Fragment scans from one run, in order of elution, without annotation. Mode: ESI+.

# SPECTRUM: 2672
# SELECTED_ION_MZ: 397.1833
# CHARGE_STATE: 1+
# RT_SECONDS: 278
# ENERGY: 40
55.0807 <9>
80.9492 <10>
107.9678 <9>
173.0370 <9>
301.7766 <13>
397.1830 <100>

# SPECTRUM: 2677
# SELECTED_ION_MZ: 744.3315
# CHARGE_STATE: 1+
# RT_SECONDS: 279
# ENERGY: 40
53.9122 <15>
301.7856 <31>
301.8196 <20>
359.3388 <14>
689.9988 <15>
744.3320 <100>

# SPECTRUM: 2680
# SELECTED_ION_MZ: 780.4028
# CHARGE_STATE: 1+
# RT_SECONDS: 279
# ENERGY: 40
59.0613 <100>
68.9803 <3>
74.8959 <4>
74.9982 <3>
86.0968 <4>
88.0736 <3>
102.1280 <4>
184.0740 <9>
263.9130 <3>
301.8050 <16>
461.3808 <3>
528.6387 <3>
612.2554 <3>

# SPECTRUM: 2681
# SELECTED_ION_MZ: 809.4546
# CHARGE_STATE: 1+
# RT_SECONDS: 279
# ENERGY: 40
70.0627 <4>
88.1130 <100>
184.0749 <6>
231.9144 <4>
301.7701 <5>
301.8018 <8>
378.8972 <5>
575.5123 <5>
606.3163 <4>

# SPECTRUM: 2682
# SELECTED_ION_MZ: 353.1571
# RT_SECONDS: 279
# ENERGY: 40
68.9150 <5>
86.0169 <6>
119.8361 <6>
181.1482 <6>
301.7900 <11>
353.1573 <100>

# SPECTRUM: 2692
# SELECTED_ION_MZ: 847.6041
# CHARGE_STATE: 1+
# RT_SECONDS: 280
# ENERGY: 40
67.0554 <24>
69.0708 <20>
75.0426 <14>
75.8942 <14>
95.0865 <23>
211.7980 <16>
294.0545 <15>
301.7791 <35>
570.5457 <100>

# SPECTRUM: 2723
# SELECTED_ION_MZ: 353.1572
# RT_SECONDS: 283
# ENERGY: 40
63.0819 <4>
80.9487 <8>
154.1224 <5>
165.8356 <4>
301.8025 <6>
353.1575 <100>

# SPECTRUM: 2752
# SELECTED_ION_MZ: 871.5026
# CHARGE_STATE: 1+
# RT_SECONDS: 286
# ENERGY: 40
104.1111 <5>
198.9746 <100>
221.2267 <6>
378.7338 <6>
448.8115 <6>
493.8273 <6>
497.8876 <5>
522.1776 <6>
549.5977 <6>
689.2998 <6>
786.5305 <43>

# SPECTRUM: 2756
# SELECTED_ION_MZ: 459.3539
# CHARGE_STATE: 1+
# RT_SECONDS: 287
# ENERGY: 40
59.0613 <100>
72.0484 <5>
88.1129 <5>
102.1294 <5>
241.8484 <6>
373.7740 <6>

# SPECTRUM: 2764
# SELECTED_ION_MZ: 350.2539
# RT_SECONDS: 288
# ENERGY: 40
77.0423 <18>
105.0737 <62>
107.0529 <34>
112.9178 <15>
113.0610 <38>
114.0641 <17>
133.1048 <67>
171.1200 <100>
187.1912 <18>
257.8841 <15>
301.7910 <38>
309.8146 <18>
350.2512 <31>

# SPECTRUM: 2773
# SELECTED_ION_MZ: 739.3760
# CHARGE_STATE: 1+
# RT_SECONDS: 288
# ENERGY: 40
59.0614 <100>
81.0707 <28>
271.1890 <27>
301.7906 <49>
346.8243 <27>
373.4053 <25>
681.0930 <29>

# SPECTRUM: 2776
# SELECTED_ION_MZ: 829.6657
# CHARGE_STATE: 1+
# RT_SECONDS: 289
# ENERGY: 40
57.8959 <2>
88.1129 <100>
301.7897 <12>
390.2301 <3>
397.7458 <3>

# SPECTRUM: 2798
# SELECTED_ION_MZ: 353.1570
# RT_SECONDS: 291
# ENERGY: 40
107.4453 <5>
154.1226 <6>
301.8021 <8>
353.1571 <100>

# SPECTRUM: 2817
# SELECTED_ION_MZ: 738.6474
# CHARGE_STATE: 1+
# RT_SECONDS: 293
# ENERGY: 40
60.0817 <7>
71.0739 <2>
86.0972 <25>
104.1076 <2>
125.0003 <19>
184.0737 <100>

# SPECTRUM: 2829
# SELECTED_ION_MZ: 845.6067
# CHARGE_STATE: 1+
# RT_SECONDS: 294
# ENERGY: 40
71.0735 <23>
86.0973 <79>
146.9824 <55>
164.0887 <14>
222.9828 <16>
301.7896 <25>
577.5588 <25>
701.5509 <46>
760.6319 <100>

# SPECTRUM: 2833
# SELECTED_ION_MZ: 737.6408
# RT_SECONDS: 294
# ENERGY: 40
60.0818 <7>
71.0739 <3>
86.0972 <26>
104.1078 <2>
125.0003 <20>
184.0737 <100>
301.8053 <3>

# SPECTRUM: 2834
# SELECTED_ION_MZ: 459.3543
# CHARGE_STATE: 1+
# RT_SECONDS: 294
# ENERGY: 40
59.0613 <100>
224.0829 <3>
258.8162 <4>
301.7992 <17>
341.2438 <6>

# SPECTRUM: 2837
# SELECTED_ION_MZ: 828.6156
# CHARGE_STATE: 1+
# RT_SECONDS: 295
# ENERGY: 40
62.9871 <16>
86.0972 <100>
131.9436 <14>
146.9826 <54>
301.7935 <41>
388.1072 <14>
577.5662 <33>
701.5609 <38>
760.6271 <65>

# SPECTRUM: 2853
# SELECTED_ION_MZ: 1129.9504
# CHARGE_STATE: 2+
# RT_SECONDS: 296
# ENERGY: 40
190.6347 <4>
301.7776 <6>
434.0375 <5>
577.5626 <35>
578.5677 <16>
701.5547 <36>
702.5611 <13>
760.6306 <100>
761.6348 <37>
986.0379 <5>
1498.2479 <13>
1499.2720 <14>

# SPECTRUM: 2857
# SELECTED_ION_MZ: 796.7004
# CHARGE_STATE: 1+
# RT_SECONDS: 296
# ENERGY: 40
59.0615 <10>
60.0820 <5>
86.0971 <26>
88.1132 <3>
102.1282 <4>
104.1074 <5>
125.0004 <17>
184.0737 <100>
204.9515 <3>
301.7816 <8>
376.2503 <3>

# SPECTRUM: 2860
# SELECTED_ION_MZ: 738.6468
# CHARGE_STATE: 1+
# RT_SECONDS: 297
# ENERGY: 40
60.0817 <6>
71.0738 <3>
86.0972 <28>
98.9848 <2>
104.1077 <2>
125.0002 <21>
184.0736 <100>

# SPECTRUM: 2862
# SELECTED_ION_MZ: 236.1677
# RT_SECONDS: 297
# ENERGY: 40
56.0505 <41>
76.9088 <10>
104.0713 <100>
105.0741 <20>
133.1052 <17>
142.1585 <13>
171.1211 <13>
211.8482 <10>
236.1684 <61>

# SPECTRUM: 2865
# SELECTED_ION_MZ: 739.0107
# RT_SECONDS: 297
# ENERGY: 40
60.0817 <5>
71.0738 <2>
86.0972 <25>
98.9849 <2>
104.1076 <2>
125.0002 <18>
184.0736 <100>

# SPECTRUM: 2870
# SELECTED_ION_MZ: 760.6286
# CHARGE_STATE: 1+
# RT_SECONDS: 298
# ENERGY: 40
55.0552 <3>
56.0505 <6>
57.0710 <3>
67.0552 <7>
69.0709 <5>
71.0739 <18>
77.9481 <3>
79.0551 <4>
81.0708 <5>
83.0865 <3>
86.0972 <100>
93.0710 <3>
95.0863 <3>
125.0005 <2>
146.9820 <47>
184.0735 <11>
264.2692 <3>
301.7745 <3>
301.8144 <3>
537.5720 <3>
577.5634 <53>
701.5567 <87>
760.6298 <41>

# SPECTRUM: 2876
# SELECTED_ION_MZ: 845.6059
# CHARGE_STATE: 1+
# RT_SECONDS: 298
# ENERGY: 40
86.0974 <75>
141.1750 <14>
146.9819 <70>
221.1953 <15>
270.0478 <15>
301.8040 <26>
415.1631 <16>
577.5618 <52>
610.2918 <20>
701.5540 <60>
760.6255 <100>

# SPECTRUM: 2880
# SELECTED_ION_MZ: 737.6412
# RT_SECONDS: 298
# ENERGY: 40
60.0817 <6>
71.0740 <2>
86.0972 <27>
98.9851 <2>
125.0003 <17>
184.0737 <100>

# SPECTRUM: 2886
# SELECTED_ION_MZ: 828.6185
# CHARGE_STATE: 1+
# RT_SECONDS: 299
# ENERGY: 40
86.0977 <41>
117.0053 <20>
158.0493 <18>
301.7924 <100>
430.8839 <21>
617.2112 <20>

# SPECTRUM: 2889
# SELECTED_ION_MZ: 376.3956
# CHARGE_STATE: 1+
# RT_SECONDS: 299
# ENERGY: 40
95.0865 <31>
102.1286 <25>
147.1175 <34>
161.1333 <29>
266.2846 <36>
301.7859 <80>
354.8895 <29>
376.3955 <100>

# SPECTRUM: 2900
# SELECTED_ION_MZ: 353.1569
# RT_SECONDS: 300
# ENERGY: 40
80.9488 <7>
154.1234 <10>
156.8748 <6>
171.1497 <7>
301.7946 <11>
353.1572 <100>

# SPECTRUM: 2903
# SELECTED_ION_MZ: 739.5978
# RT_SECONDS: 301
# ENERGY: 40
60.0817 <5>
71.0741 <3>
86.0972 <28>
87.1010 <2>
98.9853 <2>
125.0003 <20>
184.0737 <100>
185.0780 <7>

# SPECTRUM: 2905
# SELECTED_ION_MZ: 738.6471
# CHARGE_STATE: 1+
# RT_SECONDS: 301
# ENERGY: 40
60.0817 <5>
71.0739 <2>
86.0972 <23>
98.9851 <2>
125.0002 <18>
184.0737 <100>

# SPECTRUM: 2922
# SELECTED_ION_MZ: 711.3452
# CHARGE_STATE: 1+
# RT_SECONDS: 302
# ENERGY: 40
55.0553 <62>
57.0709 <31>
67.0554 <27>
69.0711 <74>
81.0708 <41>
83.0866 <67>
88.1130 <58>
95.0865 <64>
97.1022 <58>
301.7957 <43>
337.3123 <100>
504.0668 <29>
542.8154 <31>

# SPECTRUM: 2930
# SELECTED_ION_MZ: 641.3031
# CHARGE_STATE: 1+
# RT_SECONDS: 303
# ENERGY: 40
65.0674 <74>
85.0162 <89>
228.9896 <83>
458.9111 <100>

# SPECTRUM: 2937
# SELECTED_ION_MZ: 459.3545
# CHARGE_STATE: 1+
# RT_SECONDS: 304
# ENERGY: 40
59.0614 <100>
64.9358 <6>
124.0390 <6>
258.7307 <7>
301.7894 <9>

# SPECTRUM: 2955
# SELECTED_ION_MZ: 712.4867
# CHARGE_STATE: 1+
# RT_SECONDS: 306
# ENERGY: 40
88.1129 <100>
301.7899 <2>
509.7290 <2>

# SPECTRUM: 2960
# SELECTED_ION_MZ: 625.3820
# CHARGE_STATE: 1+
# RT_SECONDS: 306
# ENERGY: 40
57.0709 <79>
91.0557 <12>
91.0623 <9>
301.8067 <31>
324.1491 <11>
345.0692 <100>
401.1323 <75>
457.1947 <40>
513.2578 <96>
561.2104 <12>
569.3204 <46>
593.3052 <11>
625.3798 <17>

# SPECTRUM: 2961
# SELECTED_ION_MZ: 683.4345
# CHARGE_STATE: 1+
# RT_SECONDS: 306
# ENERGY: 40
59.0613 <100>
188.9737 <4>
190.8154 <4>
219.0361 <4>
301.7926 <7>
476.5666 <4>
665.2264 <4>

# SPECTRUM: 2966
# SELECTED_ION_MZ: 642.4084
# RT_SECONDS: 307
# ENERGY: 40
57.0709 <100>
301.7877 <36>
345.0688 <81>
401.1304 <60>
457.1947 <97>
513.2552 <75>
569.3152 <88>
625.3788 <61>

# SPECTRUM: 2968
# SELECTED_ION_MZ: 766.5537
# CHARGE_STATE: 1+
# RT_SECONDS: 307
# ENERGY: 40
88.1129 <100>
292.9094 <2>
301.7902 <4>

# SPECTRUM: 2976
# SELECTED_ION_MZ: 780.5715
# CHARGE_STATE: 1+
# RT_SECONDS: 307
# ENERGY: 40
55.0552 <2>
59.0613 <9>
60.0817 <9>
86.0975 <5>
102.1284 <100>
146.9829 <5>
301.7761 <5>
301.8159 <3>
597.4874 <2>

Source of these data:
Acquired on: Thermo Q Exactive HF hybrid Orbitrap
Study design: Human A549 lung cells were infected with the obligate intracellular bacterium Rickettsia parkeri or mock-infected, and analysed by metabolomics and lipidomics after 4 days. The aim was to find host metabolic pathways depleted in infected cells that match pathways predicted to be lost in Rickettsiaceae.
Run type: blank
Study: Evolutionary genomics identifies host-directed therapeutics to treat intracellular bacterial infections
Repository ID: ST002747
